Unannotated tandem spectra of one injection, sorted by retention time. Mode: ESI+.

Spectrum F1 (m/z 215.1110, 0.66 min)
125.910,51; 129.045,55; 130.969,40; 131.906,123; 138.892,26; 144.023,66; 149.918,53; 151.091,41
151.901,38; 156.039,34; 171.955,74; 172.935,29; 173.088,27; 186.946,133; 192.981,58; 194.896,43
215.113,1000

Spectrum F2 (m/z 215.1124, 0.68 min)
126.958,42; 131.905,43; 136.900,42; 140.894,46; 147.054,54; 152.072,47; 179.021,38; 181.061,91
190.957,38; 215.112,1000

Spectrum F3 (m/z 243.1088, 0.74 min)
84.063,34; 84.931,45; 109.015,31; 111.047,27; 124.064,29; 143.884,26; 167.085,25; 171.942,30
173.095,29; 198.084,51; 198.970,28; 202.092,30; 203.894,33; 214.082,25; 215.111,101; 221.100,34
221.141,40; 243.110,1000

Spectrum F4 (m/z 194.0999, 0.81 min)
82.912,104; 100.996,117; 107.022,120; 110.920,152; 126.924,89; 130.982,146; 134.947,82; 135.020,215
136.025,199; 148.963,133; 149.966,104; 158.948,108; 164.956,79; 170.962,54; 174.977,82; 188.936,101
194.103,1000

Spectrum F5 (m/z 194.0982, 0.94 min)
84.931,64; 89.029,72; 95.057,57; 98.943,55; 112.932,40; 135.020,219; 136.895,66; 139.965,61
148.995,121; 151.941,43; 158.946,57; 163.101,71; 170.035,81; 170.985,83; 176.985,41; 182.937,41
187.981,78; 194.099,1000

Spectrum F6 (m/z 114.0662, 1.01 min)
82.949,96; 90.919,90; 100.917,214; 100.988,108; 114.065,1000

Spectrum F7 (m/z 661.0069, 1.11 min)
280.993,847; 312.288,615; 367.916,461; 386.949,673; 406.724,461; 459.111,961; 485.828,673; 507.089,904
508.863,519; 516.104,673; 526.808,1000; 550.312,615; 553.251,539; 587.359,808; 603.046,596; 614.369,692
640.998,692; 661.008,808

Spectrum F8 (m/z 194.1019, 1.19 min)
84.930,61; 101.029,48; 125.962,50; 129.973,86; 130.975,50; 135.020,194; 146.953,95; 147.094,59
148.990,68; 151.958,75; 158.950,45; 161.024,65; 162.036,88; 164.964,115; 171.045,79; 176.984,34
188.992,90; 194.099,1000

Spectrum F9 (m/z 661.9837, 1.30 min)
83.995,130; 129.028,144; 247.918,84; 288.919,92; 439.409,104; 446.732,98; 463.303,124; 511.350,118
520.859,86; 537.425,89; 558.027,95; 567.274,115; 568.716,98; 580.845,86; 616.697,86; 622.044,205
659.990,1000; 661.983,429

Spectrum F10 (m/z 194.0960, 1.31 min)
84.930,101; 116.935,52; 134.919,74; 135.021,276; 145.937,74; 151.929,105; 152.925,105; 156.977,103
164.959,61; 169.909,99; 170.951,96; 176.990,49; 187.918,58; 188.906,58; 194.097,1000

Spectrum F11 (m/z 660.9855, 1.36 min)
350.817,347; 429.038,337; 475.992,410; 476.805,369; 477.993,389; 482.872,421; 507.759,410; 536.490,442
538.809,432; 539.997,421; 544.790,474; 555.773,442; 564.141,337; 568.883,410; 597.737,337; 619.064,495
631.280,421; 660.991,1000

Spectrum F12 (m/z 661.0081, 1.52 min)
181.076,877; 229.971,612; 336.890,734; 404.755,612; 486.905,734; 540.010,673; 552.579,653; 569.365,836
570.708,632; 571.826,714; 572.110,1000; 572.355,796; 576.328,653; 616.881,632; 622.016,612; 627.151,714
642.002,632; 648.936,653

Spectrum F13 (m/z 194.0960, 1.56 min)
89.029,313; 101.918,179; 118.894,277; 130.977,357; 135.022,1000; 135.090,313; 137.941,259; 144.987,295
156.988,420; 170.041,411; 170.952,322; 173.043,393; 176.892,286; 176.965,277; 177.942,196; 178.928,241
178.978,304; 180.949,196

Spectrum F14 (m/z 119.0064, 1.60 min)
78.964,715; 96.969,1000

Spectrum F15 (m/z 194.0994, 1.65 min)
110.038,97; 130.976,179; 135.019,450; 136.024,103; 139.942,124; 149.075,97; 152.920,179; 164.966,89
170.949,50; 172.972,97; 192.025,111; 194.099,1000

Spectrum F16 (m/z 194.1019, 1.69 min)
105.016,60; 121.072,57; 129.971,64; 130.979,42; 133.083,65; 134.923,72; 135.020,247; 136.019,67
146.911,32; 152.939,72; 154.979,74; 170.992,60; 176.054,57; 194.099,1000

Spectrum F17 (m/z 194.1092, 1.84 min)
84.919,280; 89.029,189; 97.939,295; 131.051,265; 135.020,1000; 138.989,174; 143.023,295; 152.927,212
154.948,250; 163.974,341; 164.964,235; 165.952,666; 169.912,189; 170.954,288; 170.976,265; 176.914,258
176.990,371

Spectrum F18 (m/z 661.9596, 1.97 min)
206.917,111; 240.950,121; 243.116,141; 248.909,111; 326.290,101; 362.802,115; 514.868,98; 522.937,111
540.027,118; 552.687,108; 560.900,111; 563.719,98; 570.047,101; 571.825,98; 606.897,118; 622.024,229
653.723,138; 659.994,1000

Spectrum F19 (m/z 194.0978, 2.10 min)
99.959,97; 130.943,48; 135.019,242; 136.911,91; 150.966,62; 152.932,83; 154.946,58; 158.970,62
166.844,46; 194.100,1000

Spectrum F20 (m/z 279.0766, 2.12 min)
92.020,246; 98.038,270; 109.077,309; 124.058,445; 132.073,246; 135.877,270; 176.984,254; 177.895,318
182.020,254; 186.015,754; 188.903,341; 204.025,1000; 208.004,309; 214.913,381; 232.854,278; 235.039,254
256.870,262; 272.957,286

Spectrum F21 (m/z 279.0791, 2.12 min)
92.020,45; 109.017,17; 124.061,162; 125.069,30; 149.003,26; 155.991,187; 156.992,37; 186.013,66
187.019,43; 197.068,17; 204.028,164; 213.099,33; 215.903,20; 244.231,19; 256.866,18; 266.752,19
277.162,23; 279.079,1000

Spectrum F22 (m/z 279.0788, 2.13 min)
92.020,67; 94.038,5; 108.018,60; 122.045,21; 124.062,225; 125.064,15; 155.990,189; 156.994,18
157.986,10; 186.015,128; 187.019,12; 188.009,16; 196.069,5; 204.026,137; 205.030,7; 213.098,43
214.098,5; 279.078,1000

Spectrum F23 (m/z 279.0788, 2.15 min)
92.020,55; 108.018,74; 122.046,12; 124.062,167; 125.065,15; 155.990,171; 156.994,14; 186.014,183
187.017,12; 204.027,159; 205.029,14; 206.025,8; 213.097,51; 214.100,9; 279.079,1000

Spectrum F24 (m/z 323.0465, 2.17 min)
139.996,61; 153.070,87; 174.974,59; 189.027,75; 205.108,59; 206.915,73; 213.100,63; 237.851,80
257.128,59; 258.869,77; 260.940,73; 270.968,87; 280.137,80; 291.966,127; 306.908,70; 316.953,80
321.318,94; 323.048,1000

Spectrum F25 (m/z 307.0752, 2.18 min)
96.922,109; 120.019,137; 124.063,312; 131.061,74; 134.999,84; 136.014,91; 149.032,122; 156.848,89
186.013,208; 192.909,79; 241.092,152; 247.939,89; 256.863,104; 270.910,86; 282.905,86; 305.126,99
305.151,84; 307.077,1000

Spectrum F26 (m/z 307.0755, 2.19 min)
84.930,55; 123.057,102; 124.062,91; 148.030,216; 178.954,66; 186.016,69; 213.029,55; 216.089,65
232.098,51; 240.959,52; 241.094,88; 243.107,51; 269.111,54; 271.118,57; 296.975,57; 301.028,69
305.136,92; 307.076,1000

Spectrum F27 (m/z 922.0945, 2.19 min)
279.086,112; 295.102,92; 301.062,1000; 302.063,147; 455.201,74; 571.795,72; 600.903,88; 643.998,143
664.723,72; 697.915,86; 704.202,82; 731.891,98; 765.819,76; 769.734,74; 778.438,86; 790.898,86
797.876,82; 868.753,102

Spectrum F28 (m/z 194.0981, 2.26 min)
95.057,101; 107.024,153; 112.002,127; 112.942,78; 130.978,148; 133.061,78; 135.020,400; 136.911,108
146.956,146; 148.995,177; 152.941,94; 152.995,85; 155.053,87; 169.980,92; 170.961,96; 176.988,96
188.904,80; 194.100,1000

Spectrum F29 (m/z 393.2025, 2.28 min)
168.913,167; 176.986,131; 192.884,111; 198.930,124; 223.873,121; 224.963,157; 255.064,121; 273.985,124
314.902,141; 317.193,114; 332.369,121; 339.203,212; 340.026,114; 349.002,114; 349.879,163; 374.879,157
375.141,121; 393.202,1000

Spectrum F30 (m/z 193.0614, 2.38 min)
108.961,406; 111.065,339; 116.913,212; 130.979,236; 135.019,1000; 137.073,127; 144.985,158; 146.950,151
148.975,345; 148.995,297; 163.044,267; 164.961,333; 164.978,242; 167.003,267; 169.960,297; 178.900,206
185.007,212; 188.993,261

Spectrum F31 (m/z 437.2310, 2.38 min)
80.921,88; 130.979,95; 140.043,95; 140.973,92; 226.924,106; 278.854,144; 279.078,108; 309.945,88
326.973,83; 328.889,95; 358.426,90; 368.894,90; 376.959,128; 380.990,108; 392.886,83; 415.982,83
416.813,77; 437.229,1000

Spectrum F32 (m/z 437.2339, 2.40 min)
118.983,68; 140.049,75; 234.835,70; 254.117,65; 310.865,71; 328.362,63; 374.934,73; 378.850,65
391.093,78; 391.218,81; 393.023,83; 397.012,70; 405.484,83; 412.880,81; 414.922,89; 416.452,71
431.987,65; 437.229,1000

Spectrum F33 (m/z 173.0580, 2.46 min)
84.927,162; 87.985,417; 90.874,87; 97.034,66; 103.980,204; 121.992,189; 125.961,219; 128.947,78
130.981,189; 131.907,231; 131.981,1000; 132.976,51; 134.041,57; 148.991,132; 149.990,694

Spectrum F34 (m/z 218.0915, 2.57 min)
130.978,1000; 131.979,159; 134.865,227; 148.988,232; 168.844,121; 175.088,126; 175.931,155; 176.967,126
176.992,386; 177.998,174; 184.957,97; 190.902,150; 196.001,140; 199.080,217; 200.970,130; 201.910,203
203.966,87; 212.937,121

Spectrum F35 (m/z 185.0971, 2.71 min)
84.929,252; 86.074,153; 98.942,80; 115.942,94; 122.948,92; 125.941,75; 125.960,263; 128.937,71
134.165,64; 143.942,278; 158.906,75; 160.955,71; 161.033,68; 167.086,64; 172.882,68; 179.937,73
181.190,71; 185.098,1000

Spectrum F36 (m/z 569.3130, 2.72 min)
186.975,38; 235.082,42; 249.107,40; 281.841,50; 297.081,34; 382.853,35; 400.287,35; 441.508,49
449.794,40; 452.837,35; 469.933,48; 472.022,35; 480.841,35; 490.939,40; 507.391,39; 529.626,53
554.261,44; 569.313,1000

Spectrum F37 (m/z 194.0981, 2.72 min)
80.918,93; 84.930,83; 113.912,64; 130.940,82; 135.023,97; 137.939,60; 149.882,87; 151.927,107
152.925,181; 185.065,60; 188.955,64; 189.956,54; 194.101,1000

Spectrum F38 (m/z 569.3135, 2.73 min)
161.010,82; 260.975,71; 284.855,102; 325.798,115; 330.865,86; 366.863,68; 368.017,90; 403.017,84
403.463,102; 426.778,66; 448.716,82; 482.667,71; 489.866,82; 504.314,93; 521.457,91; 560.893,80
567.260,84; 569.312,1000

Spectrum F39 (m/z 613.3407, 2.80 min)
178.894,54; 260.007,49; 261.911,60; 263.859,50; 296.919,55; 317.902,56; 354.097,56; 376.790,55
426.036,56; 437.894,56; 488.493,55; 488.866,49; 534.453,55; 537.828,50; 548.951,54; 569.416,69
571.014,50; 613.343,1000

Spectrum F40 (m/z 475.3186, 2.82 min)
213.067,103; 247.014,103; 263.907,103; 302.850,101; 315.849,114; 330.361,109; 357.890,114; 381.341,132
384.982,116; 386.937,83; 396.841,85; 397.097,93; 412.464,93; 414.864,109; 426.216,98; 430.266,106
445.832,85; 475.324,1000

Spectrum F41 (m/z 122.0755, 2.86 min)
79.970,238; 84.928,213; 99.919,512; 113.938,1000

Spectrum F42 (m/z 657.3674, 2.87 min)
130.977,76; 242.870,69; 306.848,69; 317.896,74; 364.833,82; 392.776,65; 445.880,73; 479.815,65
516.782,76; 535.751,99; 550.917,80; 560.139,69; 574.336,67; 588.779,97; 595.779,104; 597.375,110
622.032,91; 657.367,1000

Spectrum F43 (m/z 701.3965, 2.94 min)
218.901,76; 269.075,73; 309.944,97; 340.852,81; 371.161,83; 392.891,100; 430.899,83; 462.850,76
463.910,95; 466.858,152; 468.483,76; 488.916,85; 530.329,121; 574.700,92; 596.695,85; 620.744,97
644.014,1000; 701.394,341

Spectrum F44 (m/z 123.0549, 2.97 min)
81.907,491; 83.033,281; 90.922,219; 90.997,386; 95.924,175; 99.920,904; 113.939,1000; 115.919,272

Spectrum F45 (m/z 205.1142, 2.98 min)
87.926,45; 102.943,58; 132.903,34; 134.885,40; 143.094,41; 146.968,27; 149.069,42; 156.953,36
160.910,41; 171.065,54; 172.057,65; 178.100,150; 179.928,62; 185.030,32; 188.932,59; 195.001,29
200.937,39; 205.115,1000

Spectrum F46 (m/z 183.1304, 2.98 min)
80.920,109; 81.995,109; 84.931,112; 97.941,514; 98.941,161; 100.904,115; 120.892,149; 136.052,112
140.941,134; 141.935,617; 142.951,195; 151.023,115; 156.117,1000; 157.112,115; 159.950,228; 160.051,128
173.064,134; 183.131,556

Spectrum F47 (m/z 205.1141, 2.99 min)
87.016,24; 88.923,27; 102.038,23; 112.964,17; 113.902,20; 116.906,19; 122.905,29; 125.984,18
139.027,24; 156.120,37; 162.992,26; 164.992,18; 168.990,21; 176.985,25; 178.100,259; 179.106,22
194.917,28; 205.114,1000

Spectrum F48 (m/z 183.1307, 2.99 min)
97.036,52; 97.940,171; 101.922,49; 113.937,101; 115.933,59; 121.941,50; 125.053,48; 140.935,80
141.936,370; 142.038,57; 143.064,56; 156.117,1000; 157.116,59; 159.029,46; 159.947,237; 160.920,53
178.972,48; 183.130,530

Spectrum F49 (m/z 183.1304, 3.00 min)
97.940,261; 101.925,63; 113.920,37; 118.985,49; 120.954,44; 123.017,38; 124.095,42; 125.940,39
131.950,44; 141.936,361; 152.036,46; 156.117,1000; 157.121,80; 159.947,73; 161.075,75; 161.947,42
176.970,56; 183.131,100

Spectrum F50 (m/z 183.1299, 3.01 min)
84.930,350; 97.941,521; 101.922,144; 113.939,266; 119.016,109; 119.940,107; 128.028,109; 130.976,139
141.019,119; 141.936,1000; 143.071,131; 143.978,112; 156.116,973; 157.120,186; 158.950,156; 159.950,581
166.960,134; 183.126,506

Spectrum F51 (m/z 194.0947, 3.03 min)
76.939,302; 84.932,293; 89.033,420; 107.021,563; 109.902,246; 112.964,151; 115.931,230; 118.970,270
134.921,317; 135.020,1000; 136.020,278; 137.034,286; 148.990,206; 151.980,286; 152.928,278; 154.873,175
162.950,246; 169.952,373

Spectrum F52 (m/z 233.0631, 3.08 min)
131.883,104; 140.943,81; 151.923,104; 151.960,79; 158.907,93; 172.919,93; 186.969,167; 192.976,104
193.959,77; 194.858,81; 198.902,91; 208.006,77; 211.965,174; 211.988,77; 214.129,84; 228.942,77
230.877,91; 233.064,1000

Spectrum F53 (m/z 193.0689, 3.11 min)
107.020,161; 108.960,139; 109.986,167; 130.974,244; 135.023,1000; 148.991,272; 150.921,217; 150.961,144
151.088,217; 153.003,272; 156.117,178; 168.904,128; 173.914,244; 179.021,156; 182.993,283; 187.048,156
188.985,217; 193.066,161

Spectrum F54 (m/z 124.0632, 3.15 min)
81.907,122; 83.031,87; 84.930,198; 90.916,80; 113.940,78; 124.063,1000

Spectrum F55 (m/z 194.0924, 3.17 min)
84.930,167; 97.964,155; 98.943,202; 112.001,286; 112.966,161; 114.980,250; 117.962,173; 128.922,268
130.977,387; 135.021,1000; 141.979,268; 146.953,196; 163.057,191; 164.986,173; 167.008,214; 171.939,268
176.984,202

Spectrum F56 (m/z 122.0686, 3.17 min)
78.955,76; 81.905,44; 84.931,57; 99.920,76; 103.982,92; 112.967,89; 113.935,170; 118.958,62
122.072,1000

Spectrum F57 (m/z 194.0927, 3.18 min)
84.930,517; 112.965,207; 119.023,172; 135.020,1000; 136.025,320; 138.983,168; 142.035,281; 146.992,424
148.991,163; 152.908,374; 154.964,192; 156.952,192; 159.982,177; 170.954,237; 170.990,158; 172.005,158
179.015,172; 189.057,182

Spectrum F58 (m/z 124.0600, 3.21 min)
81.905,162; 83.030,58; 84.928,63; 99.924,81; 105.977,88; 106.986,167; 109.922,86; 124.062,1000

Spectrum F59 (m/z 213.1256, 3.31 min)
84.929,764; 99.956,139; 112.993,152; 125.962,622; 127.054,136; 129.027,159; 131.907,113; 132.864,120
138.922,113; 141.979,133; 145.034,155; 152.017,146; 163.050,129; 165.993,181; 195.119,366; 197.098,120
205.069,139; 213.125,1000

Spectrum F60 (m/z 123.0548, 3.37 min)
84.927,112; 89.965,223; 90.917,408; 108.953,251; 110.031,246; 113.939,866; 123.054,1000

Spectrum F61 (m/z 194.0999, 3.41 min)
81.928,98; 100.945,93; 113.991,109; 131.912,79; 133.061,109; 135.022,347; 135.054,107; 141.946,104
148.995,82; 152.924,101; 153.985,142; 163.993,96; 168.930,96; 171.068,134; 176.984,87; 185.030,107
189.031,208; 194.102,1000

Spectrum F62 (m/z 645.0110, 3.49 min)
152.010,268; 152.999,196; 174.924,235; 183.018,201; 199.995,263; 219.132,201; 331.887,207; 442.439,268
452.933,196; 468.385,363; 472.777,212; 502.938,291; 541.953,196; 547.143,196; 599.863,268; 623.056,251
624.952,229; 645.017,1000

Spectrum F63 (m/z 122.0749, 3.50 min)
79.979,41; 80.907,41; 90.917,33; 97.904,25; 99.920,61; 100.919,43; 103.979,34; 106.036,36
109.917,88; 113.937,141; 119.863,48; 120.053,42; 122.071,1000

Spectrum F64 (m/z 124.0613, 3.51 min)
81.985,37; 83.022,42; 96.928,37; 99.919,50; 103.983,45; 110.010,54; 113.937,113; 114.932,62
117.935,43; 122.073,42; 124.062,1000

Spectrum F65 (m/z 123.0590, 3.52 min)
78.954,317; 81.906,198; 84.931,228; 90.917,401; 98.964,180; 99.919,958; 113.937,323; 123.055,1000

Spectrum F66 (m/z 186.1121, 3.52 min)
74.993,102; 84.928,284; 98.959,260; 99.033,127; 99.946,135; 115.014,116; 121.958,99; 127.071,119
128.073,229; 141.946,133; 144.972,141; 145.082,318; 161.948,157; 163.094,1000; 164.101,116; 166.919,113
169.068,99; 186.112,207

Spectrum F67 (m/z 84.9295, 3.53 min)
82.448,132; 83.028,108; 84.930,1000

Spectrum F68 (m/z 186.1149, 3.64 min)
74.994,61; 82.948,57; 84.931,174; 111.056,123; 127.069,277; 128.995,74; 143.065,103; 143.976,267
144.934,63; 144.968,101; 145.082,740; 145.977,58; 161.989,146; 163.095,1000; 164.094,252; 178.981,60
181.104,177; 186.112,244

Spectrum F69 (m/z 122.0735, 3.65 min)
77.005,80; 80.959,33; 81.041,43; 106.956,44; 108.992,54; 109.918,43; 111.943,33; 113.938,209
115.920,32; 122.071,1000

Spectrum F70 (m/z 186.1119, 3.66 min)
74.993,90; 84.930,181; 85.016,105; 89.012,93; 97.013,95; 100.042,139; 104.911,90; 119.950,98
126.957,115; 127.070,388; 143.968,100; 145.048,110; 145.082,1000; 161.987,141; 163.094,805; 163.933,134
175.010,171; 186.109,344

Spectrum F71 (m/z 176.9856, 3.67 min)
115.000,111; 115.933,170; 118.062,96; 124.997,99; 129.965,86; 130.979,1000; 131.972,128; 134.921,118
135.093,76; 135.900,81; 146.024,96; 148.993,337; 157.983,94; 158.910,91; 158.940,84; 163.052,111
166.991,128; 176.988,776

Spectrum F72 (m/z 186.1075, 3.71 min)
84.931,235; 97.040,174; 99.036,196; 125.960,110; 127.070,260; 131.948,152; 142.980,124; 143.977,202
145.081,923; 145.906,221; 145.971,124; 146.085,343; 157.083,108; 161.988,351; 162.986,152; 163.094,1000
163.927,119; 181.111,155

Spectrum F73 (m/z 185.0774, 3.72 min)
74.995,159; 84.928,286; 86.906,71; 99.090,90; 118.009,99; 121.044,84; 125.963,133; 127.068,161
128.071,71; 140.938,75; 142.950,84; 143.974,142; 145.082,482; 162.034,80; 163.095,1000; 163.920,95
164.005,108; 182.992,73

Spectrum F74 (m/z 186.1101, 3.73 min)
74.996,107; 84.929,98; 107.059,89; 126.000,100; 127.070,418; 127.955,78; 140.065,76; 142.968,71
143.975,69; 144.969,78; 145.082,503; 146.084,116; 147.965,76; 154.938,69; 163.094,1000; 164.025,73
172.045,78; 186.113,458

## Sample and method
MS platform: maXis
Study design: Evaluation of a fecal sampling kit by LC-MS, comparing swab storage solutions of 95% versus 100% ethanol. Kit components (swabs, solutions) and solvents were run as blanks alongside human fecal swab samples.
Run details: run type: blank
Dataset: 20200205 FecalKit LCMS Evaluation
